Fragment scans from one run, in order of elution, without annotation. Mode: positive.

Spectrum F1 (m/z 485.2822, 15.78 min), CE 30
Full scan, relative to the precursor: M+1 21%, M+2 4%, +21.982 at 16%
Abundant (> 20 %): m/z 243.1449
Less abundant (5–20 %): m/z 209.0918 / 226.1184 / 244.1488
Low abundance (≤ 5 %): m/z 129.1023 / 210.0956 / 227.1224

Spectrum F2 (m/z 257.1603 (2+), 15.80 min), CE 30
Abundant (> 20 %): m/z 72.0815 / 84.0814 / 86.0970 / 129.1023 / 223.1439 / 240.1703 / 255.1656 / 259.1285
Less abundant (5–20 %): m/z 70.0658 / 101.1076 / 132.1018 / 169.0970 / 187.1075 / 199.1078 / 212.0948 / 216.1342 / 240.1340 / 246.1029 / 254.1246 / 257.1607 / 382.2189 / 400.2296

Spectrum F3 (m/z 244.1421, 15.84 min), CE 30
Abundant (> 20 %): m/z 167.0814 / 209.0918 / 226.1183
Less abundant (5–20 %): m/z 129.1022 / 139.0865 / 198.1235 / 210.0953 / 227.1219
Low abundance (≤ 5 %): m/z 84.0813 / 168.0846 / 181.0971 / 184.1079 / 208.1080 / 211.0983

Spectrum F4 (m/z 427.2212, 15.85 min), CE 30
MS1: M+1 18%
Abundant (> 20 %): m/z 212.0949
Less abundant (5–20 %): m/z 213.0985
Low abundance (≤ 5 %): m/z 214.0900

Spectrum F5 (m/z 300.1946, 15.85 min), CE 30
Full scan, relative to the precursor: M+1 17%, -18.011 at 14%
Abundant (> 20 %): m/z 212.0949
Less abundant (5–20 %): m/z 74.0792 / 117.1039 / 161.1128 / 213.0987
Low abundance (≤ 5 %): m/z 72.0815 / 73.0758 / 84.0813 / 89.1078 / 116.1005 / 211.1076 / 214.0906 / 239.1134

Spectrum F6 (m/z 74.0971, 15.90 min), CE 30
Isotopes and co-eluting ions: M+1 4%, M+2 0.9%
Abundant (> 20 %): m/z 72.0815 / 74.0971
Low abundance (≤ 5 %): m/z 55.0551

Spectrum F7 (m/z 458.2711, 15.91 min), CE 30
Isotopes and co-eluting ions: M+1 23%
Abundant (> 20 %): m/z 243.1448
Less abundant (5–20 %): m/z 209.0918 / 212.0949 / 214.0905 / 216.1342 / 226.1183 / 244.1493
Low abundance (≤ 5 %): m/z 72.0815 / 74.0971 / 84.0813 / 129.1021 / 191.1530 / 213.0985 / 215.0942 / 227.1215

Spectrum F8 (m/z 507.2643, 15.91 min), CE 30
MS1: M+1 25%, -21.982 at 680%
Abundant (> 20 %): m/z 265.1267 / 266.1606
Less abundant (5–20 %): m/z 110.0715 / 129.1022 / 266.1305 / 283.1249
Low abundance (≤ 5 %): m/z 243.1446 / 248.1498 / 249.1344 / 284.1259 / 363.0910

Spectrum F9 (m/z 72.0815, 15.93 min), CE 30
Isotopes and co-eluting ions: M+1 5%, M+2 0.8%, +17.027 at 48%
Abundant (> 20 %): m/z 72.0815
Low abundance (≤ 5 %): m/z 55.0551 / 57.0582 / 70.0659

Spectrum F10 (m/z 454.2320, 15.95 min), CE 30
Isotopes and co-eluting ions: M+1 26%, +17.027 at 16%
Abundant (> 20 %): m/z 212.0948
Less abundant (5–20 %): m/z 213.0985
Low abundance (≤ 5 %): m/z 214.0906 / 238.1158 / 393.2090

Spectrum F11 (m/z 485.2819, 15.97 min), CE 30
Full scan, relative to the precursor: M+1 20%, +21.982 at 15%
Abundant (> 20 %): m/z 243.1448
Less abundant (5–20 %): m/z 209.0917 / 226.1182 / 244.1485
Low abundance (≤ 5 %): m/z 129.1021 / 227.1215 / 265.1267

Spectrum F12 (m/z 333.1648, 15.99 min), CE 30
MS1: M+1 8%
Abundant (> 20 %): m/z 243.1335 / 333.1651
Less abundant (5–20 %): m/z 313.1904 / 331.2006
Low abundance (≤ 5 %): m/z 70.0658 / 72.0814 / 74.0792 / 84.0813 / 147.1128 / 172.0963 / 181.1386 / 193.1111 / 211.1213 / 214.1310 / 226.9475 / 244.1330 / 245.1358 / 297.1440 / 315.1557

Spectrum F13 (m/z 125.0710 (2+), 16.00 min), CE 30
Abundant (> 20 %): m/z 55.0551 / 76.0948 / 81.0453 / 96.0449 / 100.0248 / 106.0767 / 109.0763 / 110.0715 / 123.0554 / 123.0805 / 123.0916 / 123.0996 / 125.0710
Less abundant (5–20 %): m/z 59.0685 / 80.0501 / 81.0704 / 97.0764 / 102.0222 / 108.0446 / 118.0351 / 122.0713 / 195.0874

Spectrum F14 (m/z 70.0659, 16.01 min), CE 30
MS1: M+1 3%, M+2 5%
Abundant (> 20 %): m/z 70.0659
Low abundance (≤ 5 %): m/z 68.0502

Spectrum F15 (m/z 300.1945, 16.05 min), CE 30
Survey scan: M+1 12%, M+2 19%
Abundant (> 20 %): m/z 212.0948
Less abundant (5–20 %): m/z 74.0792 / 117.1038 / 213.0987
Low abundance (≤ 5 %): m/z 72.0815 / 73.0759 / 84.0813 / 89.1078 / 116.1005 / 129.1021 / 161.1127 / 214.0903

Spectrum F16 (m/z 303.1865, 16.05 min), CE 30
Abundant (> 20 %): m/z 74.0792 / 117.1038
Less abundant (5–20 %): m/z 73.0759 / 116.1004 / 212.0947 / 213.1230
Low abundance (≤ 5 %): m/z 72.0815 / 84.0813 / 129.1022 / 147.1125 / 213.0984 / 214.0902 / 245.1280 / 301.1392 / 303.1840

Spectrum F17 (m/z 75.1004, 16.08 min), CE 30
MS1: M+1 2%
Abundant (> 20 %): m/z 73.0848 / 75.1004
Less abundant (5–20 %): m/z 58.0660

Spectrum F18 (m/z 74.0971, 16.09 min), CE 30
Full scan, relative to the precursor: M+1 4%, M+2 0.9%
Abundant (> 20 %): m/z 72.0815 / 74.0971
Low abundance (≤ 5 %): m/z 55.0551

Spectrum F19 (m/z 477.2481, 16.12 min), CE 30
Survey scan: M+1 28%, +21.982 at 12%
Abundant (> 20 %): m/z 212.0948
Less abundant (5–20 %): m/z 213.0988
Low abundance (≤ 5 %): m/z 214.0903 / 234.0767 / 266.1609

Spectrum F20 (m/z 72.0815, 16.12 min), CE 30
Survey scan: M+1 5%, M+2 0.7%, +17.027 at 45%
Abundant (> 20 %): m/z 72.0815
Less abundant (5–20 %): m/z 55.0551
Low abundance (≤ 5 %): m/z 57.0582 / 70.0659

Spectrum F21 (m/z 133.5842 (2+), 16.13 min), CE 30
Abundant (> 20 %): m/z 55.0551 / 86.0969 / 116.0982 / 195.0874
Less abundant (5–20 %): m/z 70.0658 / 72.0815 / 73.0655 / 83.0428 / 87.1003 / 110.0715 / 116.0708 / 125.0710 / 167.0926 / 193.0718 / 207.0875 / 249.1344
Low abundance (≤ 5 %): m/z 57.0707 / 69.0706 / 73.0759 / 88.0220 / 116.0659 / 165.0769

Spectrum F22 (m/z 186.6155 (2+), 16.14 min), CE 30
Abundant (> 20 %): m/z 70.0659 / 72.0815 / 84.0813 / 85.0654 / 98.0968 / 99.0921 / 109.0651 / 113.1076 / 115.1232 / 129.1386 / 130.0862 / 140.1432 / 141.1385 / 142.1225 / 169.0969 / 170.1653 / 171.1491 / 178.1026 / 185.0919 / 188.1392 / 188.1758 / 209.0920

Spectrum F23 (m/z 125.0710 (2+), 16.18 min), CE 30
Abundant (> 20 %): m/z 55.0551 / 110.0715 / 122.0714 / 123.0554 / 123.0805 / 125.0710 / 167.0927 / 195.0875
Less abundant (5–20 %): m/z 57.0707 / 76.0949 / 80.0501 / 81.0453 / 81.0705 / 82.0532 / 83.0428 / 100.0247 / 106.0291 / 109.0763 / 123.0918 / 123.0996 / 150.0662 / 165.0770

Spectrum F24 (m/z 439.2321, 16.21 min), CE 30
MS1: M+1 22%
Abundant (> 20 %): m/z 212.0949 / 228.1452
Less abundant (5–20 %): m/z 229.1492
Low abundance (≤ 5 %): m/z 72.0815 / 169.0969 / 211.1185 / 213.0984

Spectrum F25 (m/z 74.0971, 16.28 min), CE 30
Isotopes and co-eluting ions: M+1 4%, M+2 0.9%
Abundant (> 20 %): m/z 72.0815 / 74.0971
Low abundance (≤ 5 %): m/z 55.0551

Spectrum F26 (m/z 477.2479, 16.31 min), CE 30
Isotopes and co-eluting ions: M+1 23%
Abundant (> 20 %): m/z 212.0949
Less abundant (5–20 %): m/z 213.0987
Low abundance (≤ 5 %): m/z 214.0906 / 266.1608

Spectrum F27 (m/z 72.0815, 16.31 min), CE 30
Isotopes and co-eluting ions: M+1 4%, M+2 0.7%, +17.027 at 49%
Abundant (> 20 %): m/z 72.0815
Less abundant (5–20 %): m/z 55.0551
Low abundance (≤ 5 %): m/z 57.0582 / 70.0659

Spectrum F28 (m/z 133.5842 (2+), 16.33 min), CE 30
Abundant (> 20 %): m/z 55.0551 / 86.0969 / 110.0715 / 116.0982 / 125.0710 / 195.0874
Less abundant (5–20 %): m/z 70.0658 / 72.0815 / 73.0655 / 82.0531 / 83.0428 / 87.1003 / 88.0947 / 97.0400 / 116.0708 / 135.1030 / 165.0770 / 167.0926 / 176.1181 / 193.0719 / 207.0873 / 249.1343

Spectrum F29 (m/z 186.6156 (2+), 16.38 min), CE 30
Abundant (> 20 %): m/z 70.0658 / 72.0815 / 84.0814 / 99.0921 / 113.1076 / 117.0659 / 129.1388 / 130.0863 / 141.1385 / 169.0971 / 171.1128 / 178.1025 / 185.0919 / 186.6156 / 188.1391 / 188.1758
Less abundant (5–20 %): m/z 89.1079 / 98.0968 / 109.0649 / 147.1127 / 170.1651 / 209.0920

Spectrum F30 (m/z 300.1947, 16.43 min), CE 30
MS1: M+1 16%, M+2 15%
Abundant (> 20 %): m/z 212.0949
Less abundant (5–20 %): m/z 213.0986
Low abundance (≤ 5 %): m/z 72.0815 / 73.0759 / 74.0792 / 84.0813 / 89.1078 / 116.1005 / 117.1040 / 129.1022 / 214.0905 / 283.1758

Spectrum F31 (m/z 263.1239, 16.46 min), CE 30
Abundant (> 20 %): m/z 126.0654 / 127.0688 / 128.0721
Less abundant (5–20 %): m/z 125.0621 / 129.0754
Low abundance (≤ 5 %): m/z 58.0288 / 59.0410 / 60.0444 / 70.0659 / 72.0815 / 76.0391 / 88.0390 / 89.0423 / 94.1052 / 119.0525 / 120.0558 / 124.0587 / 137.0628 / 138.0662 / 143.0636 / 246.1194 / 247.1187

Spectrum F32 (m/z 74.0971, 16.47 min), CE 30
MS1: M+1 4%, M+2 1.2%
Abundant (> 20 %): m/z 72.0815 / 74.0971
Low abundance (≤ 5 %): m/z 55.0551

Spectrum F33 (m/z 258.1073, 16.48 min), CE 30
Abundant (> 20 %): m/z 123.0554
Less abundant (5–20 %): m/z 124.0587 / 155.0814 / 199.1075 / 214.1296
Low abundance (≤ 5 %): m/z 60.0444 / 60.0565 / 84.0814 / 88.0390 / 119.0525 / 125.0622 / 126.0654 / 129.1021 / 136.0597 / 137.0629 / 197.1031 / 200.1110 / 215.1340 / 223.1437 / 240.1451 / 241.1292

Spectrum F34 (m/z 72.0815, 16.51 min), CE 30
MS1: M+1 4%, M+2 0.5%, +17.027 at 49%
Abundant (> 20 %): m/z 72.0815
Low abundance (≤ 5 %): m/z 55.0551 / 57.0582 / 70.0659

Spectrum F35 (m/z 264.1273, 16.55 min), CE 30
Abundant (> 20 %): m/z 128.0721
Less abundant (5–20 %): m/z 110.0715 / 126.0654 / 127.0688 / 129.0754 / 129.1022 / 138.0662 / 249.1342
Low abundance (≤ 5 %): m/z 58.0288 / 60.0444 / 76.0391 / 84.0813 / 89.0423 / 120.0559 / 137.0629 / 143.0637 / 248.1502

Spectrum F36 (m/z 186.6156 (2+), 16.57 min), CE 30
Abundant (> 20 %): m/z 70.0658 / 72.0815 / 84.0813 / 99.0920 / 109.0650 / 112.1123 / 113.1076 / 128.0707 / 129.1024 / 129.1385 / 130.0862 / 140.1433 / 141.1385 / 169.0970 / 170.1652 / 178.1024 / 185.0919 / 188.1755 / 209.0919
Less abundant (5–20 %): m/z 100.0761 / 115.1231 / 123.1168

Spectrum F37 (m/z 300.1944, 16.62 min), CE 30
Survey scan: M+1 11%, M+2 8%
Abundant (> 20 %): m/z 212.0948
Less abundant (5–20 %): m/z 213.0985
Low abundance (≤ 5 %): m/z 72.0815 / 73.0759 / 74.0792 / 89.1078 / 117.1039 / 129.1021 / 214.0902

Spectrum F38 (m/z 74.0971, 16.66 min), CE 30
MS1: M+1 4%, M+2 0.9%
Abundant (> 20 %): m/z 72.0815 / 74.0971
Low abundance (≤ 5 %): m/z 55.0551

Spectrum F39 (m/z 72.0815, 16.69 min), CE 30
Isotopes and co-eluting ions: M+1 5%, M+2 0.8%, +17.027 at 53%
Abundant (> 20 %): m/z 72.0815
Low abundance (≤ 5 %): m/z 55.0551 / 57.0582 / 70.0659

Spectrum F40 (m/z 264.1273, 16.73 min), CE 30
Abundant (> 20 %): m/z 128.0721
Less abundant (5–20 %): m/z 126.0655 / 127.0688 / 129.0755 / 138.0663
Low abundance (≤ 5 %): m/z 58.0288 / 60.0444 / 76.0392 / 89.0424 / 110.0716 / 120.0559 / 125.0623 / 129.1022 / 137.0629 / 249.1342

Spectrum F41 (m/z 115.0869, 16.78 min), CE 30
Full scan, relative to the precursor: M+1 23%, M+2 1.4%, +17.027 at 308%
Abundant (> 20 %): m/z 55.0551 / 70.0659 / 72.0815 / 98.0605 / 99.0638 / 113.1076 / 115.0868
Less abundant (5–20 %): m/z 58.0660 / 68.0503 / 96.0812 / 98.0968
Low abundance (≤ 5 %): m/z 55.0187 / 56.0140 / 56.0585 / 69.0707 / 71.0693 / 73.0404 / 73.0849 / 74.0518 / 86.0606 / 97.0652 / 97.0765

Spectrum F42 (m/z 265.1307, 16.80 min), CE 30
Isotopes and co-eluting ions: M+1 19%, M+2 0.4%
Abundant (> 20 %): m/z 128.0722 / 129.0755
Less abundant (5–20 %): m/z 110.0716 / 127.0688 / 129.1022 / 138.0663 / 249.1343
Low abundance (≤ 5 %): m/z 58.0288 / 60.0444 / 76.0392 / 84.0814 / 89.0424 / 102.0456 / 120.0559 / 126.0655 / 137.0629 / 248.1503

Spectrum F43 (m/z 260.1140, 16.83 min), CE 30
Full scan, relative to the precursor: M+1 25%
Abundant (> 20 %): m/z 123.0555 / 199.1076 / 258.1559
Less abundant (5–20 %): m/z 124.0588 / 125.0622 / 126.0655 / 127.0688 / 128.0721 / 155.0815 / 200.1110 / 214.1297 / 241.1294
Low abundance (≤ 5 %): m/z 70.0659 / 72.0815 / 129.0756 / 138.0663 / 173.0921 / 181.0972 / 197.1033 / 215.1338 / 240.1451 / 244.1653

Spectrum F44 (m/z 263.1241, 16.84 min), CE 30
Abundant (> 20 %): m/z 126.0655 / 127.0688 / 128.0721
Less abundant (5–20 %): m/z 125.0622 / 129.0754
Low abundance (≤ 5 %): m/z 58.0288 / 59.0411 / 60.0444 / 72.0815 / 76.0392 / 88.0390 / 89.0424 / 119.0527 / 120.0559 / 124.0588 / 137.0629 / 138.0663 / 143.0638 / 246.1195

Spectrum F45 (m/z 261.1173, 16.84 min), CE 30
Abundant (> 20 %): m/z 123.0554 / 125.0621 / 126.0654 / 128.0721
Less abundant (5–20 %): m/z 124.0587 / 127.0688 / 129.0755 / 138.0663 / 200.1111 / 259.1597
Low abundance (≤ 5 %): m/z 60.0444 / 70.0659 / 72.0815 / 76.0391 / 89.0424 / 120.0560 / 135.0562 / 136.0756 / 137.0629 / 173.0921 / 215.1336 / 244.1653

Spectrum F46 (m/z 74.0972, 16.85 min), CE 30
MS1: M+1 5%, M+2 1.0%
Abundant (> 20 %): m/z 72.0815 / 74.0972
Low abundance (≤ 5 %): m/z 55.0551

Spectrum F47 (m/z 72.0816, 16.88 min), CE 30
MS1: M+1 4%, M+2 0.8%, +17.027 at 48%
Abundant (> 20 %): m/z 72.0815
Low abundance (≤ 5 %): m/z 55.0552 / 57.0582 / 70.0659

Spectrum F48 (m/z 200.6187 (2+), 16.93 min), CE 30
Abundant (> 20 %): m/z 70.0659 / 72.0815 / 74.0971 / 84.0813 / 111.1171 / 113.0600 / 123.0805 / 129.1022 / 139.0865 / 141.0003 / 141.0546 / 150.0768 / 153.1020 / 156.0476 / 167.0815 / 175.1188 / 178.1079 / 192.1054 / 199.1077 / 200.6187 / 202.1800 / 209.0922

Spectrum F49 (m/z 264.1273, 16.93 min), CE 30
Abundant (> 20 %): m/z 128.0721
Less abundant (5–20 %): m/z 126.0655 / 127.0688 / 129.0755 / 138.0662
Low abundance (≤ 5 %): m/z 58.0288 / 60.0444 / 76.0392 / 89.0424 / 102.0456 / 120.0559 / 137.0629

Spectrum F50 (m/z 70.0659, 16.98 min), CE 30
Abundant (> 20 %): m/z 70.0659
Low abundance (≤ 5 %): m/z 68.0503

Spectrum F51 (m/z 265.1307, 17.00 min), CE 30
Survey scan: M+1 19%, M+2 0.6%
Abundant (> 20 %): m/z 128.0721 / 129.0755
Less abundant (5–20 %): m/z 110.0715 / 127.0688 / 138.0662
Low abundance (≤ 5 %): m/z 58.0288 / 60.0444 / 76.0392 / 89.0424 / 120.0559 / 126.0655 / 129.1022 / 137.0629 / 248.1501 / 249.1344

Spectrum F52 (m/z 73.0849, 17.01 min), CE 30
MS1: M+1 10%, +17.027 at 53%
Abundant (> 20 %): m/z 55.0551 / 73.0849
Less abundant (5–20 %): m/z 57.0582

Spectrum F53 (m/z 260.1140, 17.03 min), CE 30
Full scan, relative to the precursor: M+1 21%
Abundant (> 20 %): m/z 123.0554 / 199.1075 / 214.1296 / 258.1557
Less abundant (5–20 %): m/z 124.0587 / 125.0620 / 126.0654 / 127.0687 / 128.0721 / 155.0814 / 197.1031 / 200.1109 / 215.1336 / 241.1292
Low abundance (≤ 5 %): m/z 60.0564 / 70.0658 / 72.0815 / 125.0710 / 138.0659 / 181.0969 / 240.1453 / 242.1332

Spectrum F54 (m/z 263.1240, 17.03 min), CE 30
Abundant (> 20 %): m/z 126.0654 / 127.0687 / 128.0721
Less abundant (5–20 %): m/z 129.0754 / 138.0662
Low abundance (≤ 5 %): m/z 58.0288 / 59.0410 / 60.0444 / 72.0815 / 76.0391 / 88.0390 / 89.0423 / 119.0526 / 120.0558 / 125.0621 / 137.0628 / 221.1243 / 246.1197

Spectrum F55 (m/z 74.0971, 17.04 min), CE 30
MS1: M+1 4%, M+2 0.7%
Abundant (> 20 %): m/z 72.0815 / 74.0971
Low abundance (≤ 5 %): m/z 55.0551

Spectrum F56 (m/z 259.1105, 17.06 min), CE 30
Abundant (> 20 %): m/z 123.0554 / 155.0814 / 199.1075 / 214.1296 / 241.1292
Less abundant (5–20 %): m/z 60.0565 / 128.0721 / 181.0969 / 197.1031 / 198.1236 / 200.1110 / 215.1336
Low abundance (≤ 5 %): m/z 98.0603 / 124.0586 / 125.0621 / 125.0710 / 126.0654 / 138.0664 / 180.1129 / 216.1343 / 240.1452 / 242.1330

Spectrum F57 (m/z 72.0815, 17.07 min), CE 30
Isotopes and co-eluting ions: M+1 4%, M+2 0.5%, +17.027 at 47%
Abundant (> 20 %): m/z 72.0815
Low abundance (≤ 5 %): m/z 55.0551 / 57.0582 / 70.0659

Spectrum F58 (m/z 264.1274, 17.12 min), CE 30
Abundant (> 20 %): m/z 128.0721
Less abundant (5–20 %): m/z 126.0655 / 127.0688 / 129.0754 / 138.0662
Low abundance (≤ 5 %): m/z 58.0288 / 60.0444 / 76.0392 / 89.0423 / 120.0559 / 137.0629

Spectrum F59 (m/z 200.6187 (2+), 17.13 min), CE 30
Abundant (> 20 %): m/z 70.0659 / 72.0815 / 74.0972 / 84.0814 / 123.0805 / 129.1023 / 139.0864 / 150.0768 / 175.1188 / 178.1080 / 192.1055 / 199.1074 / 200.6186 / 209.0919
Less abundant (5–20 %): m/z 95.0497 / 112.0872 / 141.0546 / 155.5973 / 156.0475 / 181.0970 / 202.1800 / 272.1349

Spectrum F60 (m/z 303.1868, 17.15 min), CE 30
Abundant (> 20 %): m/z 74.0792 / 117.1039 / 303.1868
Less abundant (5–20 %): m/z 73.0759 / 116.1005 / 212.0947 / 213.0984 / 214.0907
Low abundance (≤ 5 %): m/z 72.0815 / 118.1008 / 214.0996 / 245.1286 / 287.0308

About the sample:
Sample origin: Mus musculus gut microbiota
MS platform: Thermo Q Exactive Orbitrap
Material: culture medium of fecal microbiota
Time: 24 h
Method: HILIC positive mode
Treatment: 13C-inulin
Dose: 4 g/L
Run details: matrix: Media
Dataset: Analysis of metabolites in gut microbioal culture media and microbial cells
